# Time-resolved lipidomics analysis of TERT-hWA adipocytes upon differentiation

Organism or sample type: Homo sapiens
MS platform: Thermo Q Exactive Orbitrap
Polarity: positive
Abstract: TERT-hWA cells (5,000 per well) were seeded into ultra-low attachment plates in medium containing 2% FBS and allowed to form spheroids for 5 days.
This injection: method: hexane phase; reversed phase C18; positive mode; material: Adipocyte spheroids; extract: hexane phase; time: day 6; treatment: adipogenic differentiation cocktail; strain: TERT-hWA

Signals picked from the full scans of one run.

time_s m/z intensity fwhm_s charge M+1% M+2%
462 283.1755 3.1e4 153 - - -
464 426.3135 2.0e5 11 - - -
464 544.4371 1.1e5 11 - - -
464 562.4838 7.5e4 35 1 34 -
464 442.3900 4.3e4 32 - - -
467 463.3194 1.2e5 35 1 31 -
467 294.2642 3.0e4 21 - - -
467 366.2643 2.8e4 32 - - -
467 350.8225 2.5e4 32 - - -
467 260.1940 2.4e4 24 - - -
470 376.0603 7.2e4 518 - - -
470 943.7006 4.1e4 11 - - -
470 483.3823 3.6e4 11 - - -
470 365.3457 2.6e4 40 - - -
470 742.7632 2.6e4 11 - - -
472 496.3798 9.8e4 11 - - -
472 286.9075 6.8e4 370 - - -
472 448.4366 5.2e4 24 - - -
475 448.2746 1.0e5 11 - - -
475 410.3188 8.6e4 11 - - -
475 283.2260 2.4e4 21 - - -
478 513.3011 2.7e5 13 1 41 -
478 461.3065 1.6e5 13 1 37 -
478 558.3590 1.6e5 13 - - -
478 368.8832 1.1e5 529 - - -
478 535.2829 1.0e5 11 - - -
478 648.1947 6.2e4 24 1 67 -
478 504.8604 5.2e4 370 - - -
478 352.1032 2.7e4 24 - - -
478 305.2523 2.6e4 32 - - -
478 762.8215 2.4e4 19 - - -
481 576.4048 7.4e4 11 - - -
481 604.4371 6.8e4 13 - - -
481 476.9065 2.9e4 24 - - -
481 324.2750 2.6e4 16 - - -
481 375.0672 2.4e4 16 - - -
483 516.4270 2.6e5 24 1 32 -
483 544.4583 1.6e5 24 1 37 -
483 592.5520 5.1e4 13 - - -
486 722.4919 2.4e5 11 1 42 -
486 521.3823 1.8e5 24 1 29 -
486 571.3794 1.1e5 16 1 40 -
486 677.4338 9.7e4 11 - - -
486 537.3565 6.9e4 24 - - -
486 808.7537 2.8e4 19 - - -
486 430.3901 2.7e4 81 - - -
488 686.1833 1.5e5 13 1 68 47
488 393.3395 1.2e5 16 - - -
488 754.5054 8.0e4 11 - - -
488 820.7796 2.7e4 43 - - -
491 490.3935 2.4e5 16 1 29 -
491 467.3175 2.2e5 16 1 23 -
491 445.3357 5.7e4 16 - - -
491 462.1474 5.4e4 108 - - -
491 483.2917 4.0e4 16 - - -
491 280.0972 2.8e4 22 - - -
491 362.7596 2.5e4 62 - - -
494 497.3613 1.9e5 32 1 36 -
494 654.2480 7.8e4 19 1 56 -
494 405.3346 3.2e4 21 - - -
494 271.2273 2.8e4 59 - - -
497 475.3792 1.8e5 35 1 34 -
497 513.3369 4.8e4 30 - - -
497 286.2745 3.2e4 186 - - -
497 294.2644 2.7e4 73 - - -
499 585.3580 1.2e5 19 1 42 20
499 578.3743 5.1e4 11 - - -
499 283.9734 2.4e4 65 - - -
499 366.2645 2.4e4 30 - - -
499 719.8558 2.3e4 19 - - -
502 592.4375 2.5e5 11 1 42 -
502 513.3014 1.9e5 11 1 50 -
502 558.3592 1.4e5 11 - - -
502 535.2831 1.1e5 11 - - -
502 399.1786 3.5e4 162 - - -
502 368.2649 2.6e4 48 - - -
502 375.0671 2.6e4 54 - - -
502 418.8104 2.3e4 24 - - -
505 569.3636 2.1e5 13 1 37 -
505 569.3858 1.6e5 13 1 39 -
505 332.3316 8.7e4 27 - - -
505 679.4499 4.8e4 16 - - -
505 278.2694 2.8e4 62 - - -
507 564.4304 1.1e5 16 - - -
507 724.5078 1.0e5 21 1 53 -
507 592.4616 7.8e4 16 - - -
507 696.4761 4.6e4 19 - - -
507 701.4321 3.6e4 11 - - -
507 305.2525 2.7e4 27 - - -
507 294.2281 2.4e4 65 - - -
507 563.3713 2.3e4 54 - - -
510 548.5259 7.1e4 16 - - -
510 652.4008 4.8e4 11 - - -
510 352.1032 3.4e4 54 - - -
510 337.2352 2.5e4 13 - - -
513 461.3062 1.1e5 11 - - -
513 277.2165 4.0e4 29 - - -
513 267.1582 3.7e4 271 - - -
513 256.8509 3.5e4 68 - - -
513 257.1001 2.5e4 22 - - -
513 285.2428 2.4e4 40 - - -
513 391.1078 2.4e4 73 - - -
515 677.4708 1.3e5 11 - - -
515 722.5289 1.3e5 11 - - -
515 394.4050 8.5e4 11 - - -
515 317.8860 2.6e4 21 - - -
515 317.3055 2.5e4 65 - - -
518 608.4688 2.4e5 13 1 41 -
518 506.4007 1.9e5 11 1 41 -
518 368.3894 5.2e4 11 - - -
518 404.4106 4.7e4 27 - - -
518 615.4880 3.4e4 73 - - -
518 436.4003 2.8e4 38 - - -
518 381.3415 2.6e4 57 - - -
518 284.2224 2.5e4 32 - - -
518 543.3417 2.3e4 21 - - -
518 262.2533 2.2e4 16 - - -
521 1194.8213 2.3e5 11 1 96 42
521 534.4531 4.7e4 38 - - -
523 519.3846 6.9e4 11 - - -
523 526.5321 3.0e4 14 - - -
523 777.8139 2.4e4 30 - - -
526 609.3962 1.3e5 11 - - -
526 383.3316 7.1e4 16 - - -
526 493.3327 6.9e4 11 - - -
526 654.4540 6.4e4 8 - - -
526 481.4738 5.6e4 22 - - -
526 511.3773 4.5e4 30 - - -
526 489.3950 4.4e4 32 - - -
526 640.8345 2.3e4 25 - - -
529 422.3427 2.2e5 11 1 32 -
529 326.2690 2.3e4 33 - - -
532 662.4792 1.1e5 11 - - -
532 690.5105 7.8e4 11 - - -
532 631.4740 6.3e4 11 - - -
532 676.5311 4.7e4 11 - - -
534 499.2900 4.7e4 16 - - -
534 494.3349 3.3e4 16 - - -
537 754.5055 2.1e5 11 1 55 -
537 782.5371 1.6e5 14 - - -
537 778.5055 9.7e4 11 - - -
537 733.4478 8.8e4 11 - - -
537 267.1208 3.0e4 81 - - -
537 266.1391 2.1e4 19 - - -
540 253.1422 2.4e4 30 - - -
543 700.4950 1.0e5 8 - - -
543 392.7962 2.4e4 19 - - -
545 924.2717 1.9e5 11 1 93 80
545 729.4499 6.3e4 11 - - -
545 329.1577 2.6e4 22 - - -
548 624.4190 1.4e5 11 - - -
548 607.3923 1.4e5 11 - - -
548 629.3732 9.9e4 14 - - -
548 604.4010 8.1e4 11 - - -
548 632.4326 7.0e4 11 - - -
548 708.5131 3.7e4 11 - - -
548 259.2057 3.6e4 172 - - -
548 283.1515 2.5e4 33 - - -
551 614.4579 2.5e5 11 1 50 -
551 504.4997 6.8e4 22 - - -
551 482.2884 3.3e4 151 - - -
553 631.4972 1.9e5 11 1 44 -
553 713.4574 9.8e4 43 1 55 -
553 533.4186 4.5e4 11 - - -
556 554.4791 2.3e5 11 1 40 -
556 346.3473 4.2e4 19 - - -
556 261.2428 3.5e4 212 - - -
556 810.7505 2.5e4 19 - - -
559 544.4582 1.9e5 16 1 33 -
559 672.5003 1.7e5 11 1 45 -
559 602.4215 9.9e4 11 - - -
559 572.4889 9.8e4 16 - - -
559 658.4835 9.1e4 11 1 63 -
559 760.2018 8.5e4 14 1 73 65
559 578.3745 6.2e4 11 - - -
559 503.4102 4.4e4 30 - - -
559 497.8315 3.3e4 143 - - -
559 283.2260 3.1e4 129 - - -
559 302.2331 2.8e4 140 - - -
559 259.1234 2.8e4 135 - - -
562 610.4090 2.1e5 11 - - -
562 710.4917 1.7e5 11 1 46 -
562 715.4456 1.2e5 11 - - -
562 565.3877 4.4e4 14 - - -
562 525.3930 4.2e4 43 - - -
562 331.2232 4.1e4 186 - - -
562 251.1278 3.6e4 311 - - -
562 287.1547 3.0e4 132 - - -
562 820.7797 2.9e4 84 - - -
562 466.8773 2.3e4 33 - - -
564 640.5885 7.7e4 22 - - -
564 363.9302 4.5e4 295 - - -
564 610.5789 3.9e4 19 - - -
564 628.4998 3.9e4 255 - - -
564 349.0606 3.4e4 156 - - -
564 319.2847 2.8e4 113 - - -
567 507.3483 1.1e5 11 - - -
567 758.5728 6.3e4 11 - - -
567 310.9133 4.3e4 279 - - -
567 548.4686 4.2e4 38 - - -
